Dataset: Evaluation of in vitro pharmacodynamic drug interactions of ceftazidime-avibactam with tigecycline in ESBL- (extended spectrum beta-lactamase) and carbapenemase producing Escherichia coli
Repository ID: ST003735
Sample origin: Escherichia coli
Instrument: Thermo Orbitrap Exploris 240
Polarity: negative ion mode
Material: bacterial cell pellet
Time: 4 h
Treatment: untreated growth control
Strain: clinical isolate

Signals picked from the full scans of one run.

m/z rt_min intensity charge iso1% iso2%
209.0772 14.75 9.3e4 - - -
346.0273 14.78 7.8e4 - - -
61.0182 14.81 2.0e6 - - -
630.1038 14.81 9.9e4 2 59 -
155.0019 14.82 7.5e5 - - -
83.0251 14.82 4.8e5 - - -
579.0270 14.83 9.1e5 1 18 4
601.0091 14.83 1.4e5 1 20 -
141.0171 14.84 1.7e6 - - -
133.0144 14.84 1.5e6 - - -
402.9955 14.84 2.5e5 1 12 -
289.0101 14.84 1.9e5 2 19 -
300.0009 14.84 9.6e4 - - -
83.0251 14.85 4.5e5 - - -
61.0182 14.87 1.9e6 - - -
61.0182 14.89 2.0e6 - - -
146.9661 14.92 6.9e5 - - -
179.0383 14.93 1.8e5 - - -
682.6702 14.93 1.0e5 2 50 -
61.0182 14.97 1.9e6 - - -
141.0171 14.97 1.7e6 - - -
133.0144 14.98 1.2e6 - - -
155.0019 14.98 7.7e5 - - -
179.0383 14.99 1.5e5 - - -
61.0182 15.00 2.0e6 - - -
155.0020 15.01 7.8e5 - - -
83.0252 15.02 4.4e5 - - -
156.9911 15.02 3.7e5 - - -
119.0171 15.03 2.4e5 - - -
355.9785 15.03 9.9e4 - - -
66.1855 15.04 7.7e4 - - -
116.9287 15.05 4.8e5 - - -
764.1983 15.05 1.7e5 2 48 -
155.0019 15.07 7.4e5 - - -
763.6965 15.08 2.7e5 1 30 -
729.1858 15.10 8.3e4 2 45 -
61.0182 15.11 2.0e6 - - -
133.0144 15.12 1.8e6 - - -
66.1855 15.12 2.8e5 - - -
179.0383 15.12 1.8e5 - - -
66.2413 15.12 1.1e5 - - -
134.8948 15.13 4.7e5 - - -
210.9318 15.13 3.5e5 - - -
633.6190 15.13 7.9e4 2 43 -
222.9682 15.14 8.3e4 - - -
133.0144 15.16 2.1e6 - - -
606.6545 15.16 9.5e5 2 49 -
73.0296 15.16 5.0e5 - - -
614.6411 15.16 4.4e5 2 52 -
209.9344 15.16 8.8e4 1 19 -
180.9238 15.16 7.1e4 - - -
155.0019 15.17 8.3e5 - - -
191.0199 15.17 4.0e5 1 6 -
66.1855 15.17 3.6e5 - - -
617.6453 15.17 3.4e5 2 47 -
205.0355 15.17 2.9e5 1 6 -
220.9712 15.17 2.0e5 - - -
306.0767 15.17 2.0e5 1 11 6
66.2413 15.17 1.5e5 - - -
61.0182 15.18 2.1e6 - - -
625.6322 15.18 2.9e5 2 53 -
136.8918 15.18 1.6e5 - - -
628.6364 15.18 1.5e5 2 45 -
644.6100 15.18 8.3e4 2 56 -
61.0181 15.19 2.0e6 - - -
141.0171 15.19 1.8e6 - - -
116.9287 15.19 5.1e5 - - -
636.6231 15.19 1.4e5 2 59 -
356.1721 15.19 7.6e4 - - -
844.7226 15.22 4.1e5 2 67 -
106.0412 15.22 3.7e5 - - -
855.7135 15.23 7.6e4 2 67 -
156.9910 15.24 3.4e5 - - -
146.9661 15.25 4.2e5 - - -
179.0383 15.25 1.7e5 - - -
146.9661 15.30 5.0e5 - - -
155.0019 15.32 7.3e5 - - -
61.0182 15.33 1.8e6 - - -
60.0197 15.34 8.1e4 - - -
156.9910 15.35 3.5e5 - - -
779.1938 15.36 7.0e4 2 63 -
133.0144 15.37 8.7e5 - - -
313.9312 15.42 3.0e5 - - -
860.2200 15.43 3.0e5 2 63 -
439.0862 15.44 1.4e5 2 38 -
83.0252 15.45 4.6e5 - - -
179.0383 15.45 1.8e5 - - -
141.0171 15.46 1.7e6 - - -
65.0146 15.46 2.1e5 - - -
438.5846 15.47 5.1e5 - - -
288.9091 15.47 1.3e5 - - -
156.8951 15.47 9.7e4 - - -
162.8937 15.48 2.0e5 - - -
234.8723 15.48 1.7e5 - - -
159.8941 15.48 1.3e5 - - -
160.8929 15.48 1.2e5 - - -
161.8943 15.48 7.7e4 - - -
240.8710 15.49 2.7e5 - - -
164.8957 15.49 7.9e4 - - -
158.8933 15.49 7.2e4 - - -
237.8714 15.50 1.8e5 - - -
238.8703 15.50 1.8e5 - - -
236.8707 15.50 1.1e5 - - -
242.8729 15.50 1.0e5 - - -
239.8716 15.50 9.8e4 - - -
560.1450 15.52 1.3e5 2 50 -
155.0019 15.53 8.3e5 - - -
83.0252 15.53 4.4e5 - - -
278.0007 15.54 2.7e5 - - -
106.0412 15.58 2.6e5 - - -
127.0014 15.58 1.5e5 - - -
314.9306 15.59 1.1e5 - - -
273.8833 15.60 8.1e4 - - -
73.0296 15.62 4.6e5 - - -
328.9592 15.63 8.0e4 1 23 -
61.0182 15.64 1.9e6 - - -
232.9248 15.64 2.2e5 - - -
355.9784 15.65 1.1e5 - - -
286.9121 15.67 3.4e5 - - -
250.9817 15.69 4.8e5 1 4 39
141.0172 15.70 1.6e6 - - -
116.9287 15.70 5.1e5 - - -
61.0181 15.71 1.9e6 - - -
61.0182 15.73 1.9e6 - - -
432.5590 15.73 1.4e5 - - -
179.0383 15.75 1.7e5 - - -
840.6979 15.77 3.1e5 2 60 -
524.6267 15.77 2.2e5 2 37 -
83.0252 15.78 4.8e5 - - -
614.1475 15.79 1.8e5 3 77 -
133.0144 15.80 1.8e6 - - -
668.1651 15.82 1.2e6 3 70 -
191.0200 15.82 9.9e5 1 6 1
205.0355 15.82 5.0e5 1 8 -
236.9882 15.82 2.4e5 - - -
61.0182 15.83 1.9e6 - - -
306.0768 15.83 3.0e5 1 12 5
722.1825 15.84 1.1e5 3 90 -
155.0019 15.86 8.8e5 - - -
776.5344 15.86 7.2e4 - - -
61.0182 15.90 1.9e6 - - -
657.8336 15.90 1.2e5 3 62 -
776.2003 15.90 7.3e4 1 34 -
141.0171 15.91 1.7e6 - - -
119.0171 15.91 2.3e5 - - -
83.0252 15.92 4.5e5 - - -
141.0171 15.97 1.7e6 - - -
83.0252 15.97 4.7e5 - - -
60.0193 15.98 7.4e4 - - -
156.9911 16.00 3.4e5 - - -
179.0383 16.00 1.8e5 - - -
247.9901 16.01 9.9e4 - - -
655.1503 16.02 7.1e4 3 100 -
678.4964 16.03 1.0e5 3 87 -
179.0383 16.06 1.7e5 - - -
155.0019 16.07 8.2e5 - - -
355.9784 16.07 1.2e5 - - -
83.0252 16.10 5.5e5 - - -
106.0412 16.10 2.5e5 - - -
278.0007 16.11 2.9e5 - - -
320.0477 16.11 7.3e4 - - -
61.0182 16.12 1.9e6 - - -
165.0195 16.12 4.9e5 - - -
141.0171 16.13 1.6e6 - - -
250.9817 16.13 6.0e5 - - -
222.9682 16.14 1.0e5 - - -
719.4995 16.15 3.9e5 3 84 -
665.4818 16.15 1.9e5 3 66 -
121.0297 16.15 1.4e5 - - -
773.5171 16.15 1.1e5 3 86 -
133.0144 16.17 1.7e6 1 4 -
116.9287 16.17 6.0e5 - - -
220.9712 16.17 2.2e5 - - -
208.9348 16.19 1.2e6 - - -
235.9537 16.19 2.7e5 - - -
252.9788 16.19 2.4e5 1 4 -
155.0019 16.21 8.3e5 - - -
293.0287 16.21 8.2e4 - - -
61.0182 16.22 1.9e6 - - -
89.0245 16.22 4.7e5 - - -
209.9343 16.22 1.2e5 1 19 44
328.9592 16.22 1.1e5 - - -
286.9121 16.23 5.4e5 - - -
210.9318 16.23 4.6e5 - - -
268.9015 16.23 7.2e4 - - -
288.9091 16.26 2.1e5 - - -
155.0020 16.27 8.5e5 - - -
230.5300 16.28 7.9e4 - - -
61.0182 16.30 1.9e6 - - -
156.9911 16.31 3.2e5 - - -
535.5863 16.34 1.0e5 1 19 -
133.0144 16.35 1.5e6 - - -
179.0383 16.35 1.9e5 - - -
83.0252 16.37 5.1e5 - - -
535.0848 16.37 2.4e5 1 16 -
133.0144 16.38 1.6e6 - - -
106.0412 16.38 2.1e5 - - -
61.9890 16.38 2.0e5 - - -
116.9287 16.39 6.8e5 - - -
61.0204 16.39 7.0e4 - - -
